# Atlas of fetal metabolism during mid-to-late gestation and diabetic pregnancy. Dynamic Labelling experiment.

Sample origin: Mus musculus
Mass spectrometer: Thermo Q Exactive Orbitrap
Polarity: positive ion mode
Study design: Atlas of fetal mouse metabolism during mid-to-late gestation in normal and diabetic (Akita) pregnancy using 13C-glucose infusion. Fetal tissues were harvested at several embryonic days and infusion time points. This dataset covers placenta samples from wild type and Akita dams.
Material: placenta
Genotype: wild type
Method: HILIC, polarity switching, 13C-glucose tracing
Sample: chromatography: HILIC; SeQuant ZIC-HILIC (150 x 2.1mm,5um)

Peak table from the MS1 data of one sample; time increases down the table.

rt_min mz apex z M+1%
1.78 72.042 6.4e4 - -
1.78 383.216 6.3e4 - -
1.78 207.174 6.2e4 - -
1.83 313.142 7.4e4 - -
1.83 151.111 6.7e4 - -
1.83 93.070 5.3e4 - -
1.83 154.122 4.7e4 - -
1.83 140.107 4.4e4 - -
1.88 158.153 6.9e4 - -
1.88 97.065 4.7e4 - -
1.88 137.096 4.6e4 - -
1.88 115.075 4.3e4 - -
1.88 195.137 4.3e4 - -
1.88 832.578 3.9e4 - -
1.88 834.597 3.7e4 - -
1.88 209.153 3.6e4 - -
1.88 109.065 2.9e4 - -
1.93 314.149 6.2e4 - -
1.93 205.085 5.9e4 - -
1.93 83.061 3.8e4 - -
1.93 181.122 3.7e4 - -
1.93 199.169 2.4e4 - -
1.93 117.091 2.3e4 - -
1.93 102.128 2.2e4 - -
1.98 85.028 7.9e4 - -
1.98 158.117 7.0e4 - -
1.98 135.101 6.9e4 - -
1.98 112.115 6.4e4 - -
1.98 141.091 5.9e4 - -
1.98 186.112 4.7e4 - -
1.98 313.174 4.3e4 - -
1.98 279.158 2.3e4 - -
1.98 237.195 1.8e4 - -
1.98 150.026 1.7e4 - -
2.03 195.122 7.8e4 - -
2.03 149.096 7.0e4 - -
2.03 158.081 6.6e4 - -
2.03 91.055 5.7e4 - -
2.03 185.117 5.5e4 - -
2.03 143.106 5.4e4 - -
2.03 156.101 5.1e4 - -
2.03 204.122 4.8e4 - -
2.03 213.122 3.6e4 - -
2.03 98.097 3.1e4 - -
2.03 126.091 2.4e4 - -
2.03 154.086 2.3e4 - -
2.03 200.128 2.2e4 - -
2.03 72.081 1.9e4 - -
2.09 271.073 6.5e4 - -
2.09 193.094 6.5e4 - -
2.09 190.107 5.6e4 - -
2.09 236.072 4.2e4 - -
2.09 141.113 3.7e4 - -
2.09 213.094 2.9e4 - -
2.14 300.288 6.1e4 1 18
2.14 184.096 3.6e4 - -
2.14 194.117 3.1e4 - -
2.14 259.172 2.9e4 - -
2.14 292.875 2.8e4 - -
2.14 212.103 2.7e4 - -
2.14 227.175 2.3e4 - -
2.14 112.087 1.8e4 - -
2.14 332.867 1.6e4 - -
2.14 187.126 1.2e4 - -
2.14 226.081 1.1e4 - -
2.14 294.872 9.6e3 - -
2.14 105.074 7.0e3 - -
2.14 153.102 6.1e3 - -
2.20 146.060 3.5e4 - -
2.20 168.068 3.1e4 - -
2.20 322.270 1.2e4 - -
2.20 398.839 1.1e4 - -
2.20 109.076 7.3e3 - -
2.26 134.081 2.9e4 - -
2.26 198.052 2.3e4 - -
2.26 143.081 9.9e3 - -
2.31 274.909 6.7e4 - -
2.31 168.945 4.2e4 - -
2.31 212.032 3.6e4 - -
2.31 208.154 2.4e4 - -
2.31 169.060 2.2e4 - -
2.31 380.873 1.8e4 - -
2.31 112.051 1.6e4 - -
2.31 362.021 1.0e4 - -
2.31 250.891 1.0e4 - -
2.31 318.899 7.0e3 - -
2.31 168.113 5.6e3 - -
2.31 113.118 4.8e3 - -
2.37 112.108 2.8e4 - -
2.37 267.133 2.2e4 - -
2.37 120.055 1.2e4 - -
2.37 446.844 1.2e4 - -
2.37 357.988 9.7e3 - -
2.37 290.883 9.2e3 - -
2.37 296.097 9.0e3 - -
2.37 213.084 8.8e3 - -
2.37 240.094 7.4e3 - -
2.37 486.836 5.4e3 - -
2.37 423.959 5.0e3 - -
2.37 552.807 4.9e3 - -
2.37 197.153 4.8e3 - -
2.37 160.060 4.1e3 - -
2.42 144.982 8.3e4 - -
2.42 136.061 4.2e4 - -
2.42 340.880 3.5e4 - -
2.42 146.980 3.5e4 - -
2.42 252.024 1.9e4 - -
2.42 296.050 1.6e4 - -
2.42 220.132 1.3e4 - -
2.42 121.966 1.1e4 - -
2.42 206.024 9.1e3 - -
2.42 127.086 7.5e3 - -
2.42 356.854 5.6e3 - -
2.42 123.964 5.5e3 - -
2.48 124.087 3.4e4 - -
2.48 161.092 2.3e4 - -
2.48 317.996 9.7e3 - -
2.53 125.071 3.4e4 - -
2.53 183.073 1.2e4 - -
2.53 110.071 8.6e3 - -
2.53 265.078 6.9e3 - -
2.53 112.099 4.4e3 - -
2.53 156.065 4.2e3 - -
2.53 154.053 4.1e3 - -
2.59 130.086 7.6e4 - -
2.59 123.050 5.9e4 - -
2.59 154.049 5.4e4 - -
2.59 127.050 4.7e4 - -
2.59 170.092 2.4e4 - -
2.59 206.080 1.9e4 - -
2.59 402.014 5.6e3 - -
2.59 287.060 4.8e3 - -
2.65 136.039 3.7e4 - -
2.65 120.065 2.6e4 - -
2.65 119.060 1.2e4 - -
2.65 175.047 1.2e4 - -
2.65 80.050 1.1e4 - -
2.65 113.118 9.1e3 - -
2.65 112.124 5.0e3 - -
2.65 115.050 4.4e3 - -
2.65 130.957 3.9e3 - -
2.70 112.109 2.9e4 - -
2.70 221.169 2.4e4 2 26
2.70 114.119 1.5e4 - -
2.70 302.304 7.0e3 - -
2.70 252.108 6.6e3 - -
2.70 123.091 5.9e3 - -
2.70 96.045 5.8e3 - -
2.76 112.108 3.2e4 - -
2.76 113.109 2.1e4 - -
2.76 154.097 1.2e4 - -
2.76 97.040 7.9e3 - -
2.76 122.060 7.5e3 - -
2.76 87.056 4.9e3 - -
2.76 420.317 4.9e3 - -
2.76 146.925 4.9e3 - -
2.76 284.862 4.4e3 - -
2.81 314.016 5.5e3 - -
2.86 150.054 4.7e4 1 8
2.86 147.076 2.1e4 - -
2.86 250.092 1.0e4 - -
2.86 318.299 6.4e3 - -
2.86 186.911 4.5e3 - -
2.86 267.008 4.4e3 - -
2.86 242.157 4.0e3 - -
2.86 269.990 3.9e3 - -
2.86 89.071 3.8e3 - -
2.92 168.065 7.0e4 1 8
2.92 95.061 4.3e4 - -
2.92 86.060 3.0e4 - -
2.92 169.061 1.8e4 - -
2.92 113.118 8.2e3 - -
2.92 316.174 7.4e3 - -
2.92 227.138 5.6e3 - -
2.92 208.133 5.4e3 - -
2.92 256.153 5.1e3 - -
2.92 169.133 4.2e3 - -
2.92 151.086 3.9e3 - -
2.97 88.076 8.1e4 - -
2.97 114.055 8.0e4 - -
2.97 132.065 4.4e4 - -
2.97 134.081 3.5e4 - -
2.97 106.086 2.6e4 - -
2.97 85.028 2.1e4 - -
2.97 235.012 1.6e4 - -
2.97 300.179 1.5e4 - -
2.97 280.153 1.5e4 - -
2.97 213.030 1.4e4 - -
2.97 248.127 1.3e4 - -
2.97 254.116 1.2e4 - -
2.97 109.032 1.0e4 - -
2.97 187.096 1.0e4 - -
2.97 176.091 8.4e3 - -
2.97 182.048 7.3e3 - -
2.97 178.053 7.2e3 - -
2.97 290.158 5.8e3 - -
2.97 238.106 5.7e3 - -
2.97 294.031 5.6e3 - -
2.97 82.945 5.4e3 - -
2.97 149.018 4.6e3 - -
2.97 283.174 3.9e3 - -
3.02 266.137 7.0e4 1 16
3.02 90.055 3.6e4 - -
3.02 154.061 2.4e4 - -
3.02 243.102 1.5e4 - -
3.02 273.044 1.2e4 - -
3.02 206.117 1.2e4 - -
3.02 188.037 1.2e4 - -
3.02 251.063 9.8e3 - -
3.02 117.055 7.3e3 - -
3.02 114.128 7.2e3 - -
3.02 185.091 6.9e3 - -
3.02 174.148 6.8e3 - -
3.02 88.040 6.0e3 - -
3.02 298.163 5.8e3 - -
3.02 308.084 4.9e3 - -
3.02 286.102 4.3e3 - -
3.02 176.029 4.1e3 - -
3.08 274.164 8.8e4 1 16
3.08 244.153 7.8e4 1 12
3.08 113.034 5.4e4 - -
3.08 215.048 3.4e4 - -
3.08 162.997 2.8e4 - -
3.08 171.076 2.2e4 - -
3.08 126.022 1.9e4 - -
3.08 211.996 1.8e4 - -
3.08 232.163 1.3e4 - -
3.08 290.195 1.2e4 - -
3.08 234.982 1.1e4 - -
3.08 156.948 7.4e3 - -
3.08 180.087 7.4e3 - -
3.08 200.091 6.9e3 - -
3.08 214.064 5.3e3 - -
3.08 140.959 5.0e3 - -
3.08 96.079 4.1e3 - -
3.08 171.101 3.3e3 - -
3.08 71.049 3.2e3 - -
3.13 151.061 8.7e4 1 6
3.13 121.084 5.7e4 - -
3.13 319.164 3.2e4 1 18
3.13 239.102 2.6e4 - -
3.13 288.179 1.8e4 - -
3.13 182.055 1.6e4 - -
3.13 113.071 1.5e4 - -
3.13 292.034 1.3e4 - -
3.13 305.084 1.1e4 - -
3.13 283.102 1.1e4 - -
3.13 168.032 9.3e3 - -
3.13 346.221 8.6e3 - -
3.13 631.800 7.3e3 - -
3.13 377.144 7.1e3 - -
3.13 81.034 4.9e3 - -
3.13 270.132 4.5e3 - -
3.19 112.108 2.9e4 - -
3.19 310.163 1.7e4 1 27
3.19 232.141 1.5e4 - -
3.19 312.129 1.0e4 - -
3.19 205.118 7.7e3 - -
3.19 245.094 6.5e3 - -
3.19 238.070 5.8e3 - -
3.19 334.111 5.4e3 - -
3.19 232.138 4.9e3 - -
3.24 103.054 8.6e4 - -
3.24 113.118 6.7e3 - -
3.24 120.084 6.1e3 - -
3.24 225.123 3.9e3 - -
3.29 173.080 2.6e4 - -
3.29 131.049 1.9e4 - -
3.29 120.085 1.2e4 - -
3.29 80.948 1.1e4 - -
3.29 156.998 1.0e4 - -
3.29 253.092 7.6e3 - -
3.29 122.087 5.7e3 - -
3.29 156.065 5.6e3 - -
3.29 308.000 5.3e3 - -
3.29 234.088 5.2e3 - -
3.29 264.125 4.7e3 - -
3.29 226.023 4.7e3 - -
3.29 373.971 3.9e3 - -
3.29 316.187 3.5e3 - -
3.29 168.090 3.4e3 - -
3.35 160.133 4.3e4 1 12
3.35 234.158 1.3e4 - -
3.35 232.144 1.1e4 - -
3.35 120.076 1.1e4 - -
3.35 231.083 1.1e4 - -
3.35 180.032 9.1e3 - -
3.35 166.080 7.9e3 - -
3.35 245.058 6.4e3 - -
3.35 325.088 6.2e3 - -
3.35 232.169 5.7e3 - -
3.35 119.068 4.2e3 - -
3.35 283.174 3.8e3 - -
3.41 95.086 8.1e4 - -
3.41 256.117 6.7e4 1 14
3.41 113.109 1.8e4 - -
3.41 275.109 1.6e4 - -
3.41 224.073 6.9e3 - -
3.41 420.317 5.5e3 - -
3.41 136.087 4.8e3 - -
3.41 232.117 4.6e3 - -
3.41 269.100 4.5e3 - -
3.41 128.143 4.4e3 - -
3.41 208.096 3.9e3 - -
3.41 209.068 3.7e3 - -
3.41 198.184 3.7e3 - -
3.41 214.179 3.2e3 - -
3.46 257.112 1.5e4 - -
3.46 280.089 6.5e3 - -
3.46 98.984 5.4e3 - -
3.52 230.138 5.6e4 - -
3.52 218.122 6.4e3 - -
3.57 139.050 4.9e4 - -
3.57 126.066 4.0e4 - -
3.57 328.095 2.2e4 - -
3.57 275.074 1.2e4 - -
3.57 380.873 7.6e3 - -
3.57 330.058 7.5e3 - -
3.57 214.143 7.1e3 - -
3.57 317.996 6.1e3 - -
3.57 153.138 5.1e3 - -
3.57 327.076 5.0e3 - -
3.57 205.046 4.8e3 - -
3.57 354.209 4.3e3 - -
3.57 271.091 4.3e3 - -
3.63 226.068 1.2e4 - -
3.63 164.037 1.0e4 - -
3.63 266.913 9.5e3 - -
3.63 137.059 6.2e3 - -
3.63 357.988 5.6e3 - -
3.63 173.136 3.9e3 - -
3.63 144.138 3.7e3 - -
3.69 319.139 4.9e4 - -
3.69 179.048 2.3e4 - -
3.69 113.109 2.0e4 - -
3.69 186.075 9.9e3 - -
3.69 139.042 9.3e3 - -
3.69 258.107 8.2e3 - -
3.69 100.039 7.2e3 - -
3.69 203.081 6.4e3 - -
3.69 678.288 5.6e3 - -
3.69 191.164 5.5e3 - -
3.69 258.278 5.3e3 - -
3.74 95.086 8.3e4 - -
3.74 137.045 6.7e4 - -
3.74 74.060 3.1e4 - -
3.74 206.102 2.9e4 - -
3.74 192.101 1.7e4 - -
3.74 76.040 1.5e4 - -
3.74 121.028 8.6e3 - -
3.74 226.106 5.4e3 - -
3.79 204.043 8.5e4 - -
3.79 112.108 3.5e4 - -
3.79 197.980 2.8e4 - -
3.79 218.129 2.6e4 - -
3.79 158.081 2.5e4 - -
3.79 115.063 2.3e4 - -
3.79 362.084 2.1e4 - -
3.79 152.047 1.7e4 - -
3.79 114.062 1.4e4 - -
3.79 158.137 1.3e4 - -
3.79 162.013 1.2e4 - -
3.79 118.050 8.4e3 - -
3.79 231.141 6.6e3 - -
3.79 96.079 5.6e3 - -
3.79 218.102 5.6e3 - -
3.85 250.042 5.9e4 - -
3.85 161.092 5.4e4 - -
3.85 146.117 5.0e4 - -
3.85 248.063 4.5e4 - -
3.85 100.076 4.3e4 - -
3.85 136.048 4.2e4 - -
3.85 107.049 3.6e4 - -
3.85 218.127 3.2e4 - -
3.85 215.076 2.2e4 - -
3.85 284.293 2.0e4 - -
3.85 316.013 1.7e4 - -
3.85 310.138 1.6e4 - -
3.85 112.117 1.5e4 - -
3.85 204.086 1.5e4 - -
3.85 186.087 1.4e4 - -
3.85 196.073 1.4e4 - -
3.85 253.128 1.4e4 - -
3.85 320.205 1.2e4 - -
3.85 417.196 1.1e4 - -
3.85 177.054 1.0e4 - -
3.85 241.078 1.0e4 - -
3.85 179.063 1.0e4 - -
3.85 384.219 9.6e3 - -
3.85 234.184 9.2e3 - -
3.85 227.200 8.2e3 - -
3.85 108.081 8.0e3 - -
3.85 335.195 7.4e3 - -
3.85 85.076 7.1e3 - -
3.85 116.107 5.9e3 - -
3.90 226.081 7.5e4 - -
3.90 187.107 5.8e4 - -
3.90 158.126 5.4e4 - -
3.90 159.065 4.4e4 - -
3.90 267.133 2.8e4 - -
